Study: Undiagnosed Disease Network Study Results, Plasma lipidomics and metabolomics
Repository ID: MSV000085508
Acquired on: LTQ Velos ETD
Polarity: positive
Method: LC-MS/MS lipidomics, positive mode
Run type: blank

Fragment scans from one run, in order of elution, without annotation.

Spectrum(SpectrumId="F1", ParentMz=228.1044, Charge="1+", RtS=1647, data={211.092: 100, 170.074: 86, 210.164: 85, 186.920: 80, 192.136: 50, 168.007: 44, 169.016: 30, 185.935: 22, 193.220: 21, 200.075: 15, 187.926: 14, 154.097: 12, 140.957: 11, 128.048: 11, 124.084: 8, 109.085: 7, 163.931: 7, 180.916: 6, 199.096: 5, 98.928: 5, 112.110: 5, 150.109: 4, 147.132: 4, 146.084: 4, 156.980: 3, 99.908: 2})

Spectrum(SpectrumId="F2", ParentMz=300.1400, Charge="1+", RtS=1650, data={282.247: 100, 283.200: 89, 114.014: 22, 264.071: 18, 99.014: 17, 126.995: 16, 168.944: 16, 242.038: 15, 239.955: 15, 168.138: 15, 138.958: 14, 226.035: 12, 272.326: 11, 145.103: 11, 116.129: 9, 111.132: 7, 214.027: 5, 268.134: 5, 223.154: 4, 265.168: 4, 246.846: 4, 252.084: 3, 221.253: 3})

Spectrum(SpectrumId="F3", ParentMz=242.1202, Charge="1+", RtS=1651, data={181.976: 100, 224.154: 38, 225.150: 22, 182.954: 19, 169.151: 15, 200.099: 13, 223.254: 11, 184.234: 8, 206.249: 5, 196.242: 5, 199.226: 5, 212.983: 5, 197.152: 4, 98.059: 4, 142.093: 3, 164.136: 3, 165.129: 3, 113.077: 2, 121.068: 2, 215.087: 2})

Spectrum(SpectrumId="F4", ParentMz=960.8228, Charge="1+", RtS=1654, data={943.789: 100, 925.723: 42, 943.180: 11})

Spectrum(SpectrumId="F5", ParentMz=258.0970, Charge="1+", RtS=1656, data={240.264: 100, 241.221: 88, 223.205: 21, 167.153: 12, 216.145: 12, 212.259: 11, 198.143: 10, 199.049: 10, 185.075: 10, 190.144: 9, 153.135: 7, 128.035: 7, 173.847: 7, 197.136: 6, 153.910: 6, 215.083: 6, 214.108: 5, 98.119: 5, 230.257: 5, 202.210: 5, 184.158: 4, 186.056: 4, 182.041: 4, 135.078: 3, 236.782: 3, 123.112: 2, 141.103: 2, 138.968: 2})

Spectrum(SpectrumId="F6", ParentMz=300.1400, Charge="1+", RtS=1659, data={240.070: 100, 283.167: 85, 282.127: 44, 186.004: 43, 223.094: 34, 240.946: 32, 212.130: 30, 198.079: 28, 182.104: 28, 258.222: 26, 245.290: 20, 242.174: 18, 123.031: 15, 167.112: 15, 190.219: 14, 138.940: 12, 97.117: 12, 86.045: 11, 255.067: 11, 111.133: 8, 254.303: 8, 224.130: 8, 239.198: 8, 137.068: 7, 227.276: 7, 196.156: 6, 168.052: 5, 222.029: 3})

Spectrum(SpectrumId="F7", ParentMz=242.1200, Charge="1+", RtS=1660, data={181.936: 100, 224.104: 52, 225.129: 17, 169.087: 12, 200.102: 10, 98.087: 10, 182.981: 10, 223.192: 8, 199.208: 7, 196.080: 6, 206.190: 5, 184.045: 5, 188.181: 4, 214.198: 4, 138.023: 3, 108.916: 3, 181.149: 3, 153.086: 3, 111.042: 3, 207.160: 3, 185.033: 3, 172.122: 2, 197.129: 2, 205.160: 2, 160.011: 2, 210.137: 2, 155.025: 2, 156.193: 2})

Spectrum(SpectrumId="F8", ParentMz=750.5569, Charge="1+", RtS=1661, data={732.761: 100, 102.128: 19, 396.855: 11, 560.994: 11, 215.766: 10, 495.276: 10})

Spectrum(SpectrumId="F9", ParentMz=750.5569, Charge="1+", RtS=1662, data={732.582: 100, 733.334: 22, 715.326: 20, 690.400: 17, 731.753: 14, 692.474: 13, 663.418: 11, 740.566: 9, 575.675: 7, 665.436: 7, 614.108: 6, 689.303: 6, 564.520: 6, 704.456: 6, 691.243: 5, 723.859: 5, 697.490: 5, 531.188: 4, 416.188: 4, 662.432: 4, 618.207: 4, 686.734: 3, 654.920: 3, 707.431: 3, 533.474: 3, 672.654: 3, 473.324: 3, 605.410: 3, 366.172: 3, 713.604: 3, 272.083: 3, 592.786: 3, 730.593: 3, 721.293: 3, 674.167: 3, 437.267: 3})

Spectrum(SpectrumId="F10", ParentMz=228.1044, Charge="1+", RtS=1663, data={170.006: 100, 210.137: 92, 186.904: 77, 211.104: 74, 168.023: 70, 182.141: 39, 169.148: 32, 186.103: 16, 192.231: 16, 136.024: 14, 205.121: 13, 200.130: 12, 143.003: 11, 152.016: 11, 193.165: 8, 188.029: 8, 140.069: 7, 71.017: 7, 126.921: 6, 99.004: 6, 144.099: 5, 110.998: 5, 140.975: 5, 111.959: 5, 139.058: 4, 114.053: 4, 155.159: 4, 103.105: 4, 191.147: 3, 100.088: 3, 167.043: 3, 84.022: 3, 109.948: 2})

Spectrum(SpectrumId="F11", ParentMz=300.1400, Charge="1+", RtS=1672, data={282.306: 100, 283.167: 51, 240.206: 25, 167.860: 24, 254.207: 21, 184.103: 18, 127.930: 18, 265.248: 17, 130.925: 15, 124.096: 13, 258.002: 13, 224.133: 9, 123.114: 7, 181.168: 6, 170.863: 5, 247.251: 5, 164.907: 5, 237.143: 5, 285.216: 5, 223.041: 5, 230.960: 5, 185.919: 4, 273.268: 4, 251.070: 3, 113.071: 3})

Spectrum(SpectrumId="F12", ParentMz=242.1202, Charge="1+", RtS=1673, data={181.928: 100, 224.126: 57, 225.119: 17, 169.105: 14, 223.264: 13, 183.043: 10, 206.066: 8, 98.107: 7, 200.085: 6, 196.120: 6, 184.067: 6, 124.059: 4, 198.150: 4, 171.187: 3, 154.161: 3, 127.955: 3, 143.052: 3, 152.874: 3, 213.262: 3, 164.132: 2, 169.980: 2, 195.013: 2, 121.955: 2, 156.071: 2})

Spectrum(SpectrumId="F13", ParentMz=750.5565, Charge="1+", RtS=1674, data={732.758: 100, 607.406: 60, 378.269: 58, 308.861: 58, 454.011: 57, 499.118: 55, 150.192: 54, 664.671: 52, 633.634: 49, 252.716: 47, 378.955: 47, 101.931: 46})

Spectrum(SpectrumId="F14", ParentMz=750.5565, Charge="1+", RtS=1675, data={732.533: 100, 690.228: 30, 733.402: 28, 663.306: 27, 692.247: 19, 715.006: 17, 742.275: 16, 706.502: 10, 591.587: 9, 694.562: 9, 691.339: 9, 614.311: 8, 479.414: 8, 688.724: 8, 665.425: 8, 681.431: 7, 620.456: 7, 431.212: 6, 596.332: 6, 473.392: 6, 245.122: 6, 646.391: 6, 687.616: 5, 718.391: 5, 664.468: 5, 639.587: 5, 507.275: 5, 638.495: 5, 598.575: 5, 587.649: 5, 502.385: 5, 400.197: 5, 490.242: 4, 518.310: 4, 676.555: 4, 685.632: 4})

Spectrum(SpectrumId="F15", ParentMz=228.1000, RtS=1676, data={210.013: 100, 192.176: 66, 167.935: 65, 169.955: 57, 211.151: 53, 186.907: 48, 182.208: 47, 186.020: 47, 169.099: 38, 193.222: 19, 140.057: 16, 112.143: 15, 124.857: 10, 182.999: 10, 181.108: 9, 175.111: 9, 200.235: 9, 153.992: 8, 135.029: 8, 196.133: 8, 187.960: 7, 123.132: 6, 99.040: 6, 133.868: 6, 171.060: 5, 211.949: 5, 139.079: 5, 109.984: 4, 213.777: 3, 205.178: 3, 109.001: 3, 57.072: 3, 69.068: 3, 142.086: 3, 157.099: 3, 153.134: 2})

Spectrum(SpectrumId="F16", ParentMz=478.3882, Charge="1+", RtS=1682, data={460.305: 100, 461.221: 76, 418.011: 50, 349.189: 47, 297.201: 45, 241.237: 33, 419.193: 29, 347.162: 27, 391.216: 25, 405.342: 23, 420.325: 23, 343.013: 20, 443.227: 16, 437.063: 15, 357.277: 13, 404.245: 13, 422.200: 13, 436.341: 12, 403.248: 11, 432.339: 11, 442.325: 10, 438.050: 9, 421.242: 8, 227.204: 8, 462.274: 8, 393.227: 8, 363.245: 8, 332.821: 7, 123.041: 7, 444.198: 7, 450.519: 6, 225.922: 6, 359.200: 6, 306.176: 6, 416.236: 6, 139.089: 6})

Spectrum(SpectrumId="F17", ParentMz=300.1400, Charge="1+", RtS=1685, data={282.193: 100, 283.112: 81, 239.890: 62, 254.222: 54, 106.082: 41, 186.137: 40, 258.012: 40, 114.147: 40, 272.301: 39, 245.082: 29, 215.175: 27, 263.240: 25, 211.075: 20, 241.895: 20, 56.998: 16, 266.252: 16, 152.054: 15, 243.277: 13, 196.195: 11, 181.094: 11, 204.089: 9, 109.000: 9, 226.042: 7, 264.279: 7, 122.921: 5, 136.039: 5, 280.959: 3, 199.019: 2})

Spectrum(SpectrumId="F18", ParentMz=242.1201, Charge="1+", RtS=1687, data={181.962: 100, 224.068: 69, 225.155: 20, 169.046: 19, 98.078: 14, 183.121: 14, 200.086: 10, 206.236: 9, 184.063: 8, 123.054: 8, 195.244: 7, 196.242: 6, 168.062: 5, 142.056: 5, 214.094: 5, 197.151: 5, 150.197: 4, 180.954: 4, 137.993: 4, 101.044: 3, 138.953: 3, 113.076: 3, 207.265: 3, 103.098: 3, 185.909: 3, 164.061: 2, 95.083: 2, 180.127: 2, 127.032: 2, 121.056: 2})

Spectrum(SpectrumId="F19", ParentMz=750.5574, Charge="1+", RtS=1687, data={412.797: 100, 212.208: 98, 102.127: 97, 522.848: 96, 424.423: 93, 322.722: 92, 533.621: 91, 602.527: 89, 272.807: 87, 342.236: 85, 236.288: 85, 307.793: 82})

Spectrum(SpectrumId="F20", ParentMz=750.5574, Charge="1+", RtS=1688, data={732.666: 100, 715.663: 43, 733.610: 39, 692.546: 30, 690.416: 27, 662.318: 20, 658.358: 19, 714.582: 17, 663.386: 16, 731.731: 16, 665.397: 15, 691.437: 15, 716.536: 14, 620.324: 14, 634.193: 13, 582.338: 12, 617.589: 11, 705.225: 9, 467.942: 9, 651.244: 9, 567.411: 9, 713.705: 8, 505.520: 8, 434.291: 8, 674.328: 8, 440.367: 8, 636.386: 8, 612.739: 8, 688.452: 7, 536.246: 7, 332.279: 7, 337.053: 7, 721.615: 7, 431.323: 7, 606.284: 7, 562.360: 6})

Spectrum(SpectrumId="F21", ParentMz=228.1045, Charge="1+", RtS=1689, data={210.169: 100, 170.028: 96, 167.958: 78, 211.240: 69, 187.078: 53, 168.968: 34, 186.146: 24, 193.115: 21, 112.044: 11, 188.072: 8, 98.012: 8, 156.054: 8, 84.078: 7, 128.076: 6, 164.902: 6, 140.128: 6, 184.016: 6, 115.093: 5, 88.091: 5, 82.070: 5, 180.154: 5, 209.268: 5, 127.094: 4, 110.039: 4, 206.933: 4, 151.184: 4, 154.173: 4, 97.131: 4, 133.900: 3, 195.228: 3, 205.035: 3, 175.220: 2, 126.137: 2})

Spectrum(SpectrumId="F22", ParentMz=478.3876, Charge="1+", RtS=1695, data={460.220: 100, 461.194: 73, 419.270: 39, 349.121: 37, 418.234: 33, 343.085: 30, 442.129: 21, 437.132: 21, 404.360: 19, 443.246: 18, 420.275: 18, 297.118: 17, 405.216: 17, 347.238: 16, 393.361: 15, 438.220: 15, 357.146: 12, 403.395: 11, 241.151: 11, 390.311: 11, 345.976: 9, 469.818: 9, 251.298: 9, 436.119: 8, 391.175: 8, 243.069: 7, 123.056: 7, 421.281: 7, 447.225: 7, 415.287: 6, 321.236: 6, 192.944: 6, 422.279: 6, 268.172: 6, 151.079: 6, 310.094: 6})

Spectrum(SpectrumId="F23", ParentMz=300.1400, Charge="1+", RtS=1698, data={283.123: 100, 282.214: 83, 240.169: 37, 114.088: 20, 150.178: 20, 200.213: 19, 97.047: 18, 257.079: 14, 110.994: 13, 256.157: 12, 238.204: 12, 226.060: 12, 254.130: 11, 113.089: 10, 186.008: 10, 270.222: 9, 284.092: 8, 231.975: 8, 165.171: 8, 168.083: 7, 128.024: 6, 214.940: 6, 205.161: 6, 153.030: 5, 172.032: 5, 223.172: 4, 196.094: 3})

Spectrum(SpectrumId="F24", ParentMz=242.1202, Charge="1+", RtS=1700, data={181.976: 100, 224.177: 64, 183.066: 22, 225.235: 19, 98.086: 15, 168.982: 14, 184.075: 12, 200.145: 12, 196.209: 11, 223.106: 11, 214.116: 8, 142.096: 8, 208.032: 7, 207.141: 5, 206.206: 5, 172.928: 4, 154.132: 4, 109.065: 3, 121.107: 3, 192.160: 3, 199.040: 3, 197.058: 3, 209.262: 2, 107.080: 2, 169.951: 2, 198.105: 2, 173.972: 2, 123.977: 2, 99.020: 2, 210.229: 2, 180.233: 2})

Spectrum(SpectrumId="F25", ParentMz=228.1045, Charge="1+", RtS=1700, data={186.967: 100, 210.128: 93, 169.985: 78, 167.919: 72, 211.155: 62, 186.086: 46, 192.180: 40, 182.004: 27, 169.041: 19, 193.174: 17, 126.155: 13, 133.884: 13, 187.858: 13, 152.012: 12, 200.062: 11, 140.103: 11, 163.047: 9, 96.052: 8, 156.105: 8, 204.936: 7, 109.107: 7, 88.124: 6, 127.170: 6, 114.069: 6, 125.020: 5, 150.041: 5, 142.013: 5, 151.192: 4, 164.971: 4, 111.000: 4, 139.100: 4, 123.014: 3, 184.011: 3, 166.005: 3, 135.179: 3, 203.976: 3})

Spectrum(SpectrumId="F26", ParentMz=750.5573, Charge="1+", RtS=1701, data={547.811: 100, 408.173: 95, 160.990: 94, 471.738: 87, 141.092: 86, 197.813: 84, 633.347: 82, 321.333: 80, 247.269: 78, 152.833: 76, 161.809: 75, 496.564: 72})

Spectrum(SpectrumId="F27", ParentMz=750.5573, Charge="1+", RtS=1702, data={732.678: 100, 663.517: 46, 690.482: 42, 691.367: 40, 731.975: 33, 733.602: 31, 715.692: 28, 692.601: 27, 664.650: 19, 665.499: 19, 714.685: 16, 522.352: 16, 367.003: 16, 445.236: 14, 636.484: 14, 689.621: 14, 711.408: 13, 741.989: 12, 380.240: 11, 592.294: 11, 614.214: 11, 635.630: 11, 615.388: 11, 673.673: 10, 605.748: 10, 575.637: 10, 629.391: 9, 582.465: 9, 659.809: 9, 645.453: 9, 229.202: 9, 321.245: 8, 709.255: 8, 357.059: 8, 637.511: 8, 670.680: 8})

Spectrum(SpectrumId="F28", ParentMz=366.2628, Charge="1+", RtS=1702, data={348.218: 100, 284.297: 91, 265.992: 81, 320.290: 50, 306.170: 49, 271.972: 48, 348.322: 47, 180.997: 42, 325.053: 42, 330.208: 40, 109.101: 36, 255.094: 35, 292.081: 32, 310.369: 31, 285.825: 29, 105.872: 28, 241.031: 28})

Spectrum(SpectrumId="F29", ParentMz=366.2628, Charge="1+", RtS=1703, data={348.269: 100, 349.257: 59, 307.066: 39, 305.981: 34, 279.118: 29, 331.264: 25, 278.190: 20, 308.086: 12, 252.279: 12, 237.144: 11, 338.314: 11, 320.345: 10, 208.058: 10, 167.113: 8, 350.037: 8, 330.327: 8, 97.047: 8, 206.182: 8, 303.217: 7, 109.018: 7, 165.172: 7, 325.078: 7, 324.327: 7, 322.227: 6, 309.227: 6, 265.196: 6, 178.127: 6, 123.066: 5, 312.694: 5, 114.885: 5, 336.061: 5, 310.204: 5, 254.190: 5, 268.300: 4, 111.088: 4, 186.103: 4})

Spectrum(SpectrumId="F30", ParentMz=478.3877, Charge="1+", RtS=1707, data={461.264: 100, 460.349: 100, 349.224: 39, 419.277: 39, 418.253: 33, 405.263: 26, 343.135: 24, 347.224: 21, 420.177: 20, 297.229: 19, 404.320: 17, 437.230: 17, 443.236: 17, 391.220: 16, 357.170: 13, 459.499: 12, 438.126: 12, 415.300: 10, 365.143: 10, 241.126: 10, 444.355: 10, 432.256: 9, 377.848: 9, 442.287: 9, 293.101: 9, 421.176: 8, 433.226: 8, 417.396: 8, 469.428: 7, 441.142: 7, 403.185: 7, 319.194: 6, 358.259: 6, 123.111: 6, 327.171: 6, 346.349: 6})

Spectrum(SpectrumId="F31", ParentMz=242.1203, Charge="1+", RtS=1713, data={181.996: 100, 183.000: 15, 225.231: 11, 169.103: 11, 196.224: 10, 200.133: 7, 205.196: 6, 207.108: 5, 199.152: 5, 98.035: 5, 153.185: 4, 164.181: 3, 126.126: 3, 142.124: 3, 127.093: 2, 179.083: 2, 183.784: 2, 122.092: 2})

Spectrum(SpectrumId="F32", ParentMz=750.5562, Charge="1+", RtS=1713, data={750.567: 100, 138.893: 55, 479.879: 48, 153.852: 48, 380.965: 46, 673.665: 46, 426.111: 45, 526.265: 44, 344.911: 43, 713.775: 43, 390.654: 42, 205.856: 42, 538.459: 42, 186.863: 40, 149.163: 39, 178.024: 38, 171.102: 35})

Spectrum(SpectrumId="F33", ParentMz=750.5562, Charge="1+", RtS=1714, data={750.556: 100, 732.504: 65, 690.531: 32, 733.426: 24, 692.126: 21, 663.337: 20, 715.549: 14, 714.803: 13, 741.028: 12, 731.577: 10, 697.297: 9, 645.434: 9, 694.183: 9, 398.140: 9, 267.321: 8, 634.497: 8, 522.404: 7, 666.062: 7, 516.348: 7, 614.405: 7, 693.158: 7, 665.268: 6, 691.361: 6, 507.389: 6, 618.441: 6, 493.583: 6, 548.388: 6, 565.222: 6, 342.196: 5, 723.618: 5, 527.312: 5, 681.730: 5, 621.414: 5, 543.306: 5, 560.349: 5, 709.571: 5})

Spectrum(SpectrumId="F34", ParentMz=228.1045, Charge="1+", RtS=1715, data={167.944: 100, 211.037: 97, 170.082: 91, 192.208: 61, 187.003: 61, 210.184: 59, 186.097: 43, 169.010: 39, 164.872: 19, 188.092: 19, 182.183: 18, 184.108: 15, 200.130: 13, 156.026: 11, 151.111: 10, 155.123: 10, 138.923: 9, 181.002: 9, 100.049: 7, 98.091: 7, 140.124: 7, 122.106: 7, 119.036: 7, 166.920: 7, 72.001: 6, 153.149: 6, 183.077: 6, 185.089: 6, 154.107: 5, 137.016: 4, 124.061: 4, 112.091: 4, 121.026: 3, 85.084: 3, 149.943: 3, 123.029: 3})

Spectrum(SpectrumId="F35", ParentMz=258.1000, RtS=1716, data={241.215: 100, 240.125: 76, 212.232: 17, 213.133: 17, 216.110: 13, 197.183: 11, 183.125: 10, 199.069: 9, 226.223: 9, 169.955: 8, 185.079: 8, 128.091: 7, 156.127: 6, 169.204: 6, 171.995: 5, 144.079: 5, 98.011: 5, 194.069: 5, 74.081: 4, 184.188: 4, 173.154: 4, 124.984: 3, 136.034: 3, 191.812: 3, 162.079: 3, 137.178: 3, 222.210: 3, 160.131: 2, 150.911: 2})

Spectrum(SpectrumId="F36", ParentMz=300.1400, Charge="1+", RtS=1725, data={283.147: 100, 282.175: 89, 239.973: 63, 241.048: 29, 272.134: 18, 223.182: 17, 243.232: 15, 182.127: 14, 213.064: 10, 143.026: 10, 154.139: 10, 242.207: 10, 199.138: 9, 266.164: 8, 105.004: 7, 193.181: 7, 255.205: 7, 259.259: 6, 226.179: 5, 210.267: 4, 98.928: 4, 191.106: 4, 168.068: 4, 185.956: 3, 172.062: 3, 185.081: 3, 164.182: 3})

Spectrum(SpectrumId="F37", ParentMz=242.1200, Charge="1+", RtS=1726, data={181.936: 100, 224.157: 34, 225.173: 22, 183.088: 11, 196.040: 9, 200.157: 8, 223.182: 8, 214.259: 8, 169.112: 7, 178.183: 4, 207.159: 4, 206.225: 4, 184.998: 3, 137.818: 3, 126.065: 2, 126.974: 2, 106.067: 2, 112.060: 2})

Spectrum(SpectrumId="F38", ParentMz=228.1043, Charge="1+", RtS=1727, data={210.095: 100, 170.093: 96, 167.937: 55, 192.219: 54, 186.965: 51, 211.252: 46, 185.952: 24, 200.210: 20, 169.193: 16, 182.221: 10, 188.012: 9, 193.196: 7, 98.134: 6, 123.125: 6, 111.031: 5, 93.118: 5, 224.043: 4, 209.160: 4, 155.082: 4, 194.250: 4, 205.163: 4, 185.175: 3, 124.071: 3, 152.201: 3, 114.040: 3})

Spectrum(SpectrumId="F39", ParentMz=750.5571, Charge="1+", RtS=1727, data={750.559: 100, 675.628: 26, 290.109: 25, 668.875: 25, 168.194: 25, 645.088: 24, 391.337: 24, 311.300: 23, 493.999: 22})

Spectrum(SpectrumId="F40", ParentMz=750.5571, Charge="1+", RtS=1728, data={750.559: 100, 732.604: 41, 733.701: 36, 663.435: 27, 690.400: 24, 731.867: 23, 692.657: 19, 692.014: 18, 665.434: 17, 714.798: 16, 614.237: 10, 687.580: 10, 634.582: 9, 715.668: 9, 632.393: 8, 672.750: 8, 689.680: 8, 713.886: 7, 741.380: 7, 408.222: 7, 491.359: 7, 678.277: 7, 693.479: 7, 371.277: 6, 481.152: 6, 198.053: 6, 416.150: 6, 620.222: 6, 504.382: 6, 705.576: 6, 636.745: 6, 617.742: 5, 607.673: 5, 196.083: 5, 604.527: 5, 546.389: 5})
